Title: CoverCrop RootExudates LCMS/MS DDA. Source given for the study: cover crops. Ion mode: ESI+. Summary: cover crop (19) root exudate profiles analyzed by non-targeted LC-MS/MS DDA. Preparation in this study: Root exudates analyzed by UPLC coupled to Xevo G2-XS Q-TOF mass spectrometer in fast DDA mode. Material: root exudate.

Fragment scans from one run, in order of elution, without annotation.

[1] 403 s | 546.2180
149.022 292; 157.048 46; 189.055 62; 207.065 999; 207.076 143; 239.102 53; 250.111 52; 265.108 95; 279.139 62; 286.174 45; 355.082 133; 381.122 48; 413.111 56; 413.124 197

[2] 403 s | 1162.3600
553.952 223; 636.027 439; 718.105 999; 719.108 240; 769.253 173; 785.221 331; 791.234 225; 792.233 253; 972.814 553; 973.302 152; 973.820 302; 1080.226 283; 1080.261 155; 1162.360 733

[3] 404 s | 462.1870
149.022 846; 149.030 442; 185.126 439; 189.056 804; 207.059 523; 207.072 502; 233.091 434; 247.097 999; 248.101 878; 256.153 392; 363.109 427; 421.194 534; 423.087 322; 444.240 333

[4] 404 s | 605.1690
133.096 19; 149.023 100; 157.050 68; 189.054 27; 207.065 999; 208.063 41; 208.077 30; 265.108 291; 266.111 20; 413.121 18; 441.772 26; 483.859 18; 587.171 22; 588.182 20

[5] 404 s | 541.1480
121.109 147; 135.080 147; 149.020 328; 207.065 593; 207.075 176; 210.155 144; 215.059 211; 229.043 620; 229.052 933; 295.929 198; 317.117 209; 327.119 416; 414.176 150; 421.110 999

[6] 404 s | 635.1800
229.043 346; 265.107 412; 273.096 238; 397.157 743; 403.097 367; 421.111 999; 421.162 220; 434.660 229; 461.157 361; 487.793 289; 531.155 328; 578.411 255; 591.202 238; 617.342 385

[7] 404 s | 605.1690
99.006 18; 149.025 260; 157.050 40; 207.065 999; 207.087 21; 208.069 88; 265.110 242; 266.113 46; 277.072 21; 355.073 18; 384.288 42; 587.176 39; 588.267 24; 596.934 24

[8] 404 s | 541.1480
170.084 101; 207.064 537; 215.053 175; 229.048 999; 230.060 114; 265.110 203; 295.939 140; 327.127 475; 336.974 100; 375.107 105; 378.015 232; 421.112 390; 425.156 132; 523.164 207

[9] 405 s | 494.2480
117.098 114; 191.109 94; 192.080 85; 193.046 175; 196.079 89; 211.160 87; 251.092 315; 265.102 114; 287.097 87; 419.175 110; 433.296 102; 453.115 999; 454.105 127; 476.280 104

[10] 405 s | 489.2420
155.135 843; 207.060 843; 207.075 999; 231.098 632; 265.115 871; 287.097 486; 289.172 449; 309.281 706; 374.128 431; 407.115 568; 408.124 641; 426.015 898; 429.320 495; 471.130 770

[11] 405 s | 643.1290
207.065 180; 245.019 160; 265.105 215; 267.117 123; 287.176 301; 355.088 185; 380.179 163; 413.128 175; 419.074 200; 487.327 155; 585.247 108; 626.168 118; 626.363 120; 643.131 999

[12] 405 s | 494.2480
112.114 415; 149.023 347; 186.118 272; 193.051 338; 207.065 296; 229.056 289; 247.174 204; 250.138 207; 251.094 847; 435.382 272; 453.100 211; 453.121 999; 476.230 252; 476.280 248

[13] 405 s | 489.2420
149.023 976; 150.030 999; 207.063 729; 207.075 400; 262.184 348; 265.104 383; 361.127 407; 371.183 414; 373.104 429; 441.221 518; 449.228 400; 471.276 584; 480.253 777; 481.760 488

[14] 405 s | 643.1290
133.085 99; 149.027 146; 207.067 155; 245.030 99; 265.106 247; 285.010 178; 287.180 133; 317.032 95; 379.207 103; 380.183 999; 497.247 174; 516.224 116; 609.228 120; 626.398 95

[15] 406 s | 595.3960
207.064 25; 215.091 32; 215.098 45; 265.102 31; 287.177 136; 287.192 21; 288.178 26; 296.136 22; 301.944 23; 331.237 999; 332.237 62; 332.252 60; 433.199 37; 576.043 25

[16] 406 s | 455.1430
121.068 433; 149.024 893; 207.066 783; 215.051 999; 256.049 367; 265.125 316; 271.107 411; 281.091 654; 281.147 309; 293.277 323; 321.148 646; 335.114 426; 339.162 588; 365.234 345

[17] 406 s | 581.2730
207.062 519; 284.226 299; 295.085 262; 296.251 257; 343.141 310; 476.237 449; 482.383 615; 509.093 257; 534.761 406; 551.272 999; 551.302 698; 552.280 326; 552.466 342; 563.232 257

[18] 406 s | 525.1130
149.028 110; 207.068 123; 229.047 237; 247.058 150; 247.074 159; 265.106 232; 265.120 118; 266.211 78; 301.125 116; 305.099 298; 309.292 999; 310.294 64; 453.116 625; 454.118 108

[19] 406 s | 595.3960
207.063 249; 238.149 142; 247.098 301; 265.108 316; 287.170 134; 321.138 179; 331.194 142; 331.233 999; 332.232 153; 343.196 151; 444.060 130; 469.203 182; 511.165 281; 554.441 220

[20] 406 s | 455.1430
114.095 544; 115.053 572; 149.028 999; 183.139 355; 188.105 371; 199.039 435; 207.063 860; 215.048 492; 220.122 463; 327.185 580; 335.104 540; 339.155 475; 351.127 777; 394.328 508

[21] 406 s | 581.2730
145.113 214; 207.063 454; 211.190 214; 259.160 259; 287.176 247; 349.176 317; 524.190 221; 537.254 210; 551.274 465; 551.298 321; 552.282 458; 564.338 347; 566.409 275; 581.281 999

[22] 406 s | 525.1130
149.028 160; 207.066 135; 229.047 192; 229.058 57; 247.061 197; 265.106 698; 266.113 79; 301.119 50; 305.102 264; 309.288 213; 310.292 47; 389.687 48; 453.117 999; 454.115 126

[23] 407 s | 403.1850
89.063 487; 121.065 477; 149.021 999; 223.135 963; 227.064 429; 230.229 677; 257.188 630; 267.119 410; 282.171 658; 305.107 439; 341.117 487; 348.190 487; 357.216 620; 362.208 496

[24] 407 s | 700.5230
100.084 67; 207.067 76; 263.198 51; 265.101 45; 371.137 48; 419.065 44; 476.698 59; 482.151 42; 530.599 141; 661.108 59; 667.491 72; 683.267 61; 683.810 45; 700.533 999

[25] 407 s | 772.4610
117.097 135; 121.065 267; 133.090 585; 165.091 203; 165.100 401; 177.115 369; 207.068 134; 209.120 245; 251.138 146; 349.220 155; 725.796 183; 735.331 132; 736.460 163; 772.453 999

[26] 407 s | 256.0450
93.995 179; 105.068 157; 117.014 145; 118.997 288; 145.015 999; 149.024 240; 160.004 235; 160.018 181; 170.001 167; 196.114 152; 200.155 140; 213.152 232; 213.165 145; 238.162 202

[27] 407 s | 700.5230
111.061 299; 177.125 999; 208.071 392; 263.026 490; 265.108 448; 322.171 644; 469.077 345; 490.166 317; 503.282 308; 588.232 364; 595.328 672; 682.271 532; 682.323 373; 683.343 308

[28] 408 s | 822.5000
99.045 639; 117.060 257; 133.083 231; 161.080 370; 205.116 251; 275.195 289; 411.145 553; 724.057 298; 805.441 251; 805.481 935; 805.506 360; 806.471 416; 806.498 542; 822.491 999

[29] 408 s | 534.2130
149.021 319; 149.027 327; 171.074 292; 196.173 281; 207.063 691; 212.004 361; 265.109 999; 266.114 500; 279.138 266; 416.244 276; 436.072 260; 452.195 356; 477.187 271; 488.176 266

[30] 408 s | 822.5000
99.046 453; 133.085 283; 367.259 179; 467.251 344; 479.297 165; 523.316 238; 611.369 249; 637.368 198; 717.426 249; 805.457 211; 805.487 449; 806.480 552; 806.511 191; 822.507 999
